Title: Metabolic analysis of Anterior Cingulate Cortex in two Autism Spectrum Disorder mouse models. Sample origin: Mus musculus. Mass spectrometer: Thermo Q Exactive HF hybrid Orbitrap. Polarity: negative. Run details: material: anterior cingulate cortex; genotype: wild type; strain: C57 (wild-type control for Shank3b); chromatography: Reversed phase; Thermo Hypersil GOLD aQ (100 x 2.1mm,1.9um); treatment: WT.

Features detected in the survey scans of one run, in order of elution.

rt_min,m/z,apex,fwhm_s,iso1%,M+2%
1.27,341.0167,2.2e5,4,-,-
1.27,220.1197,1.8e5,4,-,-
1.28,157.0123,9.6e5,5,-,-
1.28,181.0723,7.1e5,6,-,-
1.28,351.0085,6.4e5,4,-,-
1.28,269.0052,6.1e5,4,-,-
1.28,448.9861,5.8e5,4,-,-
1.28,366.9824,5.4e5,4,-,-
1.28,464.9599,5.4e5,4,-,-
1.28,172.9863,3.7e5,4,-,-
1.28,127.9970,2.8e5,11,-,-
1.28,396.9099,1.9e5,4,-,-
1.28,139.9851,1.8e5,4,-,-
1.28,417.9394,1.7e5,4,-,-
1.30,170.0440,8.5e5,9,-,-
1.30,438.0312,5.1e5,4,-,-
1.30,520.0346,4.0e5,4,-,-
1.30,151.0617,3.5e5,7,-,-
1.30,536.0084,2.8e5,4,-,-
1.30,494.0682,2.6e5,4,-,-
1.31,310.1153,1.2e6,5,14,-
1.31,534.1433,1.0e6,4,-,-
1.31,250.0216,9.5e5,5,-,-
1.31,265.9956,8.9e5,5,-,-
1.31,632.1210,8.8e5,4,-,-
1.31,310.1265,7.0e5,4,-,-
1.31,419.0475,5.8e5,4,-,-
1.31,287.0772,5.6e5,4,-,-
1.31,255.1081,5.5e5,5,-,-
1.31,376.0723,5.3e5,5,-,-
1.31,188.0213,5.1e5,4,-,-
1.31,265.1037,4.5e5,4,-,-
1.31,307.1145,4.2e5,6,-,-
1.31,199.0455,4.0e5,4,-,-
1.31,203.9951,4.0e5,4,-,-
1.31,465.0532,3.8e5,4,-,-
1.31,247.0637,3.5e5,4,-,-
1.31,337.0544,3.4e5,4,-,-
1.31,271.0822,3.2e5,5,-,-
1.31,563.0308,2.8e5,4,-,-
1.31,426.9818,2.6e5,5,-,-
1.31,296.0273,2.5e5,5,-,-
1.31,741.0535,2.4e5,4,-,-
1.31,476.0077,2.4e5,5,-,-
1.31,323.0880,2.4e5,4,-,-
1.31,215.0194,2.3e5,4,-,-
1.31,481.0271,2.1e5,4,-,-
1.31,344.9785,1.8e5,5,-,-
1.31,194.0553,1.7e5,4,-,-
1.33,294.0693,1.2e6,5,-,-
1.33,214.0242,1.1e6,5,-,-
1.33,365.1174,1.1e6,4,-,-
1.33,326.0171,1.0e6,5,-,-
1.33,256.0235,1.0e6,4,-,-
1.33,648.0947,9.0e5,4,-,-
1.33,566.0913,8.9e5,4,-,-
1.33,295.0340,8.6e5,4,-,-
1.33,474.0498,7.0e5,5,-,-
1.33,659.0497,6.8e5,4,-,-
1.33,247.0013,6.8e5,5,-,-
1.33,225.0999,6.6e5,7,-,-
1.33,545.0984,5.8e5,4,-,-
1.33,593.0205,5.5e5,4,-,-
1.33,675.0237,5.2e5,4,-,-
1.33,351.1531,5.0e5,4,-,-
1.33,730.0988,4.7e5,4,-,-
1.33,643.0755,4.5e5,4,-,-
1.33,291.0075,4.3e5,7,-,-
1.33,588.0747,4.2e5,4,-,-
1.33,447.1210,4.1e5,4,-,-
1.33,394.0042,3.6e5,5,-,-
1.33,152.0446,3.4e5,5,-,-
1.33,757.0277,3.4e5,5,-,-
1.33,246.0035,3.3e5,5,-,-
1.33,579.0446,2.7e5,4,-,-
1.33,773.0019,2.1e5,4,-,-
1.33,442.9560,1.9e5,5,-,-
1.33,445.9760,1.6e5,6,-,-
1.33,326.1567,1.4e5,4,-,-
1.33,149.0460,1.3e5,4,-,-
1.34,283.0823,1.1e6,4,-,-
1.34,588.0012,7.4e5,6,-,-
1.34,603.9751,6.4e5,7,-,-
1.34,521.9717,6.2e5,6,-,-
1.34,226.0704,5.4e5,4,-,-
1.34,572.0271,5.3e5,6,-,-
1.34,220.0833,4.6e5,5,-,-
1.34,119.0354,4.2e5,6,-,-
1.34,196.0232,3.5e5,4,-,-
1.34,168.0186,3.1e5,5,-,-
1.34,491.9820,2.7e5,5,-,-
1.34,244.9746,2.7e5,9,-,-
1.34,619.9490,2.5e5,5,-,-
1.34,605.9746,2.4e5,5,-,-
1.34,280.1042,2.3e5,5,-,-
1.34,523.9697,2.2e5,5,-,-
1.34,204.9796,2.1e5,5,-,-
1.34,409.9784,1.9e5,5,-,-
1.34,141.0096,1.9e5,14,-,-
1.34,404.9989,1.8e5,9,-,-
1.34,236.0659,1.7e5,10,-,-
1.34,243.9768,1.7e5,8,-,-
1.34,556.0529,1.6e5,5,-,-
1.34,573.9862,1.4e5,5,-,-
1.36,362.0512,3.9e5,4,-,-
1.36,685.9784,3.8e5,7,-,-
1.36,670.0041,3.1e5,6,-,-
1.36,701.9526,2.6e5,6,-,-
1.36,767.9820,1.5e5,5,-,-
1.36,783.9574,1.5e5,5,-,-
1.36,654.0301,1.3e5,5,-,-
1.37,142.9991,9.5e5,5,-,-
1.37,223.0829,6.8e5,6,-,-
1.37,167.0216,6.3e5,4,-,-
1.37,166.0184,6.3e5,4,-,-
1.37,185.0436,5.4e5,4,-,-
1.37,141.0487,5.1e5,11,-,-
1.37,217.0835,5.1e5,4,-,-
1.37,103.0405,4.7e5,4,-,-
1.37,163.0617,4.4e5,5,-,-
1.37,205.0358,3.7e5,6,-,-
1.37,181.0124,3.6e5,4,-,-
1.37,111.0092,3.3e5,6,-,-
1.37,455.0863,3.1e5,5,-,-
1.37,269.1238,2.9e5,4,-,-
1.37,157.0281,2.8e5,7,-,-
1.37,682.9567,1.2e5,5,-,-
1.39,233.0309,1.0e6,5,-,-
1.39,130.0514,9.9e5,4,-,-
1.39,145.0148,7.2e5,6,-,-
1.39,382.1014,6.2e5,4,-,-
1.39,178.0185,5.8e5,4,-,-
1.39,255.0128,5.1e5,5,-,-
1.39,196.9864,4.9e5,6,-,-
1.39,450.9673,4.2e5,5,-,-
1.39,352.9900,4.1e5,5,-,-
1.39,173.0937,3.8e5,4,-,-
1.39,212.0546,3.7e5,6,-,-
1.39,270.9870,3.6e5,6,-,-
1.39,368.9638,2.8e5,5,-,-
1.39,378.0560,2.7e5,6,-,-
1.39,466.9408,2.5e5,5,-,-
1.39,680.9594,2.5e5,7,-,-
1.39,228.0859,2.3e5,6,-,-
1.39,243.0628,2.1e5,4,-,-
1.39,112.9885,2.0e5,5,-,-
1.39,115.0041,1.9e5,5,-,-
1.39,396.9096,1.6e5,9,-,-
1.39,228.0288,1.5e5,4,-,-
1.39,698.9313,1.5e5,6,-,-
1.39,176.0445,1.2e5,8,-,-
1.39,363.0726,1.1e5,4,-,-
1.39,406.9189,1.1e5,7,-,-
1.40,500.9785,1.1e6,7,16,21
1.40,322.9561,6.5e5,9,-,-
1.40,630.9040,6.3e5,7,20,39
1.40,420.9336,5.7e5,8,-,-
1.40,404.9594,5.6e5,8,-,-
1.40,306.9822,5.5e5,9,-,-
1.40,582.9818,4.3e5,7,-,-
1.40,712.9079,4.3e5,7,17,37
1.40,696.9337,4.1e5,7,-,-
1.40,387.0270,4.1e5,8,-,-
1.40,485.0046,4.0e5,7,-,-
1.40,224.9788,3.9e5,9,-,-
1.40,338.9300,3.5e5,10,-,-
1.40,476.0329,3.0e5,6,-,-
1.40,394.0296,2.7e5,6,-,-
1.40,296.0525,2.5e5,6,-,-
1.40,412.8838,2.3e5,9,-,-
1.40,728.8815,2.2e5,7,-,-
1.40,810.8854,1.7e5,5,-,-
1.40,240.9528,1.7e5,9,-,-
1.40,280.0787,1.7e5,7,-,-
1.40,778.9372,1.6e5,5,-,-
1.40,794.9111,1.6e5,5,-,-
1.40,574.0099,1.6e5,5,-,-
1.40,492.9131,1.5e5,7,-,-
1.40,558.0361,1.4e5,5,-,-
1.40,422.9307,1.4e5,7,-,-
1.40,144.9737,1.3e5,8,-,-
1.40,460.0589,1.3e5,6,-,-
1.40,567.0080,1.2e5,6,-,-
1.40,126.0313,1.1e5,82,-,-
1.40,324.9532,1.1e5,7,-,-
1.40,682.9180,1.1e5,5,-,-
1.42,614.9299,1.0e6,7,17,29
1.42,497.9581,9.6e5,10,28,10
1.42,598.9558,8.4e5,7,18,26
1.42,392.9383,6.5e5,9,-,-
1.42,227.1019,4.9e5,13,-,-
1.42,548.9002,4.9e5,7,34,47
1.42,376.9642,4.6e5,8,-,-
1.42,502.9366,3.7e5,7,-,-
1.42,654.8650,3.5e5,6,-,-
1.42,209.0048,2.9e5,12,-,-
1.42,518.9106,2.8e5,7,-,-
1.42,492.0066,2.5e5,6,-,-
1.42,646.8775,2.4e5,7,-,-
1.42,600.9140,2.3e5,7,-,-
